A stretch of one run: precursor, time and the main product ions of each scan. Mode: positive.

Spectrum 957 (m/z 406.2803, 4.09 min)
strong (>30%): 129.0181 139.9064 185.0806 284.0337 343.9101

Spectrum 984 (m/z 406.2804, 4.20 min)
strong (>30%): 71.8877 96.9632 129.0178 185.0803 258.8217
medium (5-30%): 50.8975 51.0392 56.0478

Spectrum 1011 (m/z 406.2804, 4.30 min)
strong (>30%): 129.0181 185.0805
medium (5-30%): 152.1410 288.0248 316.3856

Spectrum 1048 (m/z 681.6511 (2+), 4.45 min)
strong (>30%): 100.1119 364.3561 381.3830 645.6284
medium (5-30%): 57.0166 103.1860 117.1387 208.3568 235.4242 654.7702

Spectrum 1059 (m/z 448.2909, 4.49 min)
strong (>30%): 71.1008 93.0354 100.1241 120.9687 129.0176 185.0798 286.8893 434.7328

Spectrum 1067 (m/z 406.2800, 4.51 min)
strong (>30%): 129.0183 185.0809
medium (5-30%): 50.9811 123.0491

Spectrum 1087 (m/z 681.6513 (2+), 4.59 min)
strong (>30%): 100.1118 364.3589 381.3822 645.6329
medium (5-30%): 117.1384 293.3473 312.5618 517.8127 579.0779 704.2773

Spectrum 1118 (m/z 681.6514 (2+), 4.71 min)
strong (>30%): 100.1119 381.3828 645.6242
medium (5-30%): 50.5931 88.9742 155.4781 184.2796 350.4525 364.3550 484.2364

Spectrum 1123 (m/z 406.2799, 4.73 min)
strong (>30%): 122.0943 129.0178 185.0805 305.7043 335.2553
medium (5-30%): 57.0718 64.9937 271.8349

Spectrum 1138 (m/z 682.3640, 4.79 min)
strong (>30%): 100.1120 337.0220 381.3846 382.3866 525.1763 581.2438 637.2986 645.6258 646.6285
medium (5-30%): 364.3556

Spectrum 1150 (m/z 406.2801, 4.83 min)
strong (>30%): 91.9912 129.0179 185.0803
medium (5-30%): 51.0781 375.8971

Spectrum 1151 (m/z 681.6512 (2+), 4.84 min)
strong (>30%): 100.1119 381.3831 645.6321
medium (5-30%): 117.1386 297.5215 364.3567 384.0605 407.6667 430.1834 454.5329

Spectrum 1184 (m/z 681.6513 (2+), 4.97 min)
strong (>30%): 100.1120 381.3831 645.6273
medium (5-30%): 51.5048 117.1384 228.6947 364.3550 440.4247 463.4893

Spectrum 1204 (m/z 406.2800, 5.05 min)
strong (>30%): 89.1028 101.0299 109.9339 129.0179 159.1241 185.0803 190.8530

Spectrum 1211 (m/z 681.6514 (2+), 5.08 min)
strong (>30%): 100.1119 381.3839 645.6314
medium (5-30%): 60.5023 62.3336 129.1131 159.6729 355.0023 364.3560 507.0494

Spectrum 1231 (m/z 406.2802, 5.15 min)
strong (>30%): 68.0112 129.0184 185.0807 214.7662 214.8367 227.9280 263.7943 269.1110 383.0820

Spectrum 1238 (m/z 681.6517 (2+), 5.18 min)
strong (>30%): 100.1121 381.3832 645.6351
medium (5-30%): 91.6718 92.8060 117.1385 118.5975 135.0345 158.5196 364.3560

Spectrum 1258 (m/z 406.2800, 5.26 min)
strong (>30%): 88.9443 113.9888 128.8895 129.0185 185.0806 285.0681 358.7391
medium (5-30%): 52.0820

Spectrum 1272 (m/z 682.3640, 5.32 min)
strong (>30%): 100.1118 381.3848 382.3864 581.2455 637.2999 646.6294
medium (5-30%): 364.3557 393.0846 588.0836 645.6260

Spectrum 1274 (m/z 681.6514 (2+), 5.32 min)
strong (>30%): 100.1116 381.3835 645.6270
medium (5-30%): 103.2068 117.1382 133.2649 195.1343 346.7835 364.3571 484.5331

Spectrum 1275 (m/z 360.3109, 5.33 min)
strong (>30%): 163.8296 187.8116 218.0886 255.3113 256.0842 313.7158 354.7151

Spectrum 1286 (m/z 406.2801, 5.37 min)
strong (>30%): 93.5274 97.1765 112.4541 114.3754 129.0177 132.3165 136.6344 185.0809 192.1205 308.5115

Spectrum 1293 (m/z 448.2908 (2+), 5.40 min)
strong (>30%): 59.3730 59.5254 60.5126 76.2712 157.0117 168.5516 185.0794 247.5587 265.5645 365.1393

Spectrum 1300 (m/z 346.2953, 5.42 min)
strong (>30%): 55.6195 78.0618 80.4377 99.3563 114.2575 121.2883 155.6956 205.5466 251.0527 279.6533

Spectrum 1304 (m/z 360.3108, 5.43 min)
strong (>30%): 57.9609 94.8742 96.8717 127.9698 139.1109

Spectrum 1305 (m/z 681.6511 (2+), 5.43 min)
strong (>30%): 100.1120 381.3831 645.6270
medium (5-30%): 70.7859 117.1382 247.4281 334.2250 355.7252 364.3566 605.2624

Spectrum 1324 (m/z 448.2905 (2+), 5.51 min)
strong (>30%): 56.9066 96.8770 157.0124 184.7869 185.0808 190.1552 269.8482 278.1530 292.5131 470.1873

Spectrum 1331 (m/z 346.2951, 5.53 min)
strong (>30%): 60.8931 77.0910 203.1276 306.0390

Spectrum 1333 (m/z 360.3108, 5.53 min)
strong (>30%): 50.5897 51.5357 66.5892 73.5821 96.3491 107.6906 112.4579 142.3708 182.3517 285.9242

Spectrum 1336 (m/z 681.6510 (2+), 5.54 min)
strong (>30%): 381.3831 645.6318
medium (5-30%): 97.8960 100.1120 174.4848 256.8869 270.8372 364.3550 373.5329 466.5605

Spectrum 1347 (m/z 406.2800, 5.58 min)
strong (>30%): 129.0179 185.0807 189.1020 355.8895
medium (5-30%): 58.0836

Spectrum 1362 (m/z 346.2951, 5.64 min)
strong (>30%): 63.3632 66.5319 103.6285 120.7971 121.6718 261.4646 261.8567 273.5311 283.8803

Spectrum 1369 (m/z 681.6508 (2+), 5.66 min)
strong (>30%): 100.1120 381.3830 645.6252
medium (5-30%): 77.4328 263.8831 272.9384 321.8885 340.1742 364.3566 484.5540

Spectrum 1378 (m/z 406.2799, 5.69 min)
strong (>30%): 54.0067 62.0315 63.0450 129.0185 158.1393 185.0809 240.0052 251.7529 312.7805
medium (5-30%): 89.0780

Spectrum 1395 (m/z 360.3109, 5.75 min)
strong (>30%): 56.7372 121.2083 121.2749 142.2281 171.2513 192.6671 228.8005 238.6562 243.8157 279.7140

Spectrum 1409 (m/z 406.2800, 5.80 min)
strong (>30%): 129.0181 185.0808 378.1293
medium (5-30%): 88.9878 100.0360 134.1630 331.1982

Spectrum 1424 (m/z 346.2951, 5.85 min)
strong (>30%): 61.9010 77.3166 110.7984 137.4997

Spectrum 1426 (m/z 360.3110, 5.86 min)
strong (>30%): 62.9399 63.0138 106.8575 226.2471

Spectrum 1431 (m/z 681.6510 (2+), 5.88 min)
strong (>30%): 100.1123 381.3829 645.6273
medium (5-30%): 117.1388 172.3601 181.1379 262.5936 355.9664 364.3560 568.1729

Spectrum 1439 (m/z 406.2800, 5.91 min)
strong (>30%): 53.0147 126.8485 129.0181 185.0807 203.9285

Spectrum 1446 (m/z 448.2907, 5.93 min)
strong (>30%): 129.0179 130.9866 157.0129 360.1788 369.1916 410.4666

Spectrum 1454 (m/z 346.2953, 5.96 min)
strong (>30%): 61.1822 80.0625 81.4509 88.1655 116.2696 126.3673 135.7819 219.9426 230.5641 267.2856

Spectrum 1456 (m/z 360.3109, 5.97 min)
strong (>30%): 53.3277 88.7414 104.2769 111.3329 117.0264 125.3727 203.1261 215.3631 225.4222 272.6191

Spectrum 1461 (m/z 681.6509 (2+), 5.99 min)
strong (>30%): 100.1120 381.3827 645.6303
medium (5-30%): 97.2515 117.1390 353.1173 356.1264 364.3560 393.0781 567.1967

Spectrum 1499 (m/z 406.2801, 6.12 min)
strong (>30%): 129.0179 185.0810
medium (5-30%): 68.1316 149.7151 201.6339 202.4773 210.7510 222.3258 295.6008

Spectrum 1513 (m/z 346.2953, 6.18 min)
strong (>30%): 54.1972 143.7110 170.2252 312.8716

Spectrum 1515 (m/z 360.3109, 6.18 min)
strong (>30%): 55.7703 61.5020 67.4114 67.4627 200.0945

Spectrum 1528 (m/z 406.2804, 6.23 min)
strong (>30%): 129.0180 185.0806 252.2725 356.3413

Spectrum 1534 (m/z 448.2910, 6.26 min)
strong (>30%): 53.9151 112.8662 126.9843 127.9982 129.0177 185.0807 290.1682 403.9588

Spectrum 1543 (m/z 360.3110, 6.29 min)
strong (>30%): 51.7804 62.0074 63.4661 76.6190

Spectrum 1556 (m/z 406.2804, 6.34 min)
strong (>30%): 129.0181 185.0811
medium (5-30%): 51.9422 361.3428

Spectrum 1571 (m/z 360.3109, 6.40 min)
strong (>30%): 52.4650 64.2097 69.2977 121.1063 215.4779 226.3271 263.9141 313.8846

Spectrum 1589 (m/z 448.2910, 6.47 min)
strong (>30%): 51.9044 120.8716 129.0176 185.0805 190.0602 250.2572

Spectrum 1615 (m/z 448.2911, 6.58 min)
strong (>30%): 121.8529 129.0179 157.0127 185.0809 213.0791 251.8465 351.6633 355.1439

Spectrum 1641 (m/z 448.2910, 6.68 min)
strong (>30%): 52.2703 61.1681 66.3524 68.2645 82.7056 92.4127 128.2503 129.0180 185.0806 199.5539

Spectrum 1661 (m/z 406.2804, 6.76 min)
strong (>30%): 117.0757 129.0181 185.0807 249.8870
medium (5-30%): 97.8650 125.8305

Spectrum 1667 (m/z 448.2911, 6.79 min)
strong (>30%): 129.0184 157.0131 185.0808 229.8931

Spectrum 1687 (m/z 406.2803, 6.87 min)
strong (>30%): 93.0970 129.0183 185.0806
medium (5-30%): 55.0564 56.9326 176.1171

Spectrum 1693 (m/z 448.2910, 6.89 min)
strong (>30%): 75.8437 77.5375 77.5716 88.7185 129.0179 141.7217 174.4678 215.4107 226.5562 433.7654

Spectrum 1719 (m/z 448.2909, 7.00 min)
strong (>30%): 54.4881 80.5770 90.0328 104.4660 107.1930 111.0700 127.2768 129.0180 145.7972 276.4654

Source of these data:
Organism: Homo sapiens
Mass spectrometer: Thermo Q Exactive Orbitrap
Sample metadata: time: 24 hours; genotype: wild type; method: reversed phase C30, positive mode; material: lung cancer cells; treatment: 13C3 serine tracer; strain: A549
Project: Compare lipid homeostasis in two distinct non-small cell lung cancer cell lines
